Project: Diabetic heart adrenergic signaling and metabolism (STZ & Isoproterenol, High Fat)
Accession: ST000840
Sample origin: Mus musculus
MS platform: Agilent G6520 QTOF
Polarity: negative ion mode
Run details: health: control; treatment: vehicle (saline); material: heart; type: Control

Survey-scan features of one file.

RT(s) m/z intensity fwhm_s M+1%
134 602.503 4.1e3 14 -
134 1121.666 3.9e3 11 70
134 729.501 2.9e3 13 51
134 759.537 1.6e3 14 -
134 435.306 1.2e3 11 -
134 768.526 1.0e3 8 -
134 745.530 1.0e3 8 -
134 827.552 1.0e3 14 -
134 735.540 9.7e2 10 62
134 1165.223 8.1e2 10 88
135 753.529 2.6e3 16 -
135 1017.190 1.2e3 12 61
135 263.034 1.2e3 12 -
135 693.948 1.1e3 34 -
135 761.543 9.7e2 16 -
135 797.531 8.1e2 6 -
135 829.541 8.0e2 13 -
136 717.505 2.4e3 13 53
136 364.344 2.3e3 9 -
136 409.259 2.2e3 10 29
136 1121.986 1.5e3 22 -
136 580.328 1.4e3 4 -
136 1016.190 1.0e3 12 -
136 739.312 1.0e3 9 -
136 993.922 8.9e2 11 -
136 1015.193 8.5e2 13 -
136 411.248 7.9e2 11 -
137 841.940 4.0e3 15 19
137 709.527 2.8e3 14 -
137 438.274 2.1e3 5 -
137 674.566 2.0e3 14 -
137 135.887 1.3e3 8 -
137 752.542 1.3e3 16 -
137 737.540 1.2e3 11 -
137 938.963 1.2e3 21 -
137 697.546 9.6e2 10 -
138 711.542 2.6e3 13 45
138 124.001 2.5e3 14 -
138 713.551 1.6e3 12 63
138 475.339 1.2e3 9 -
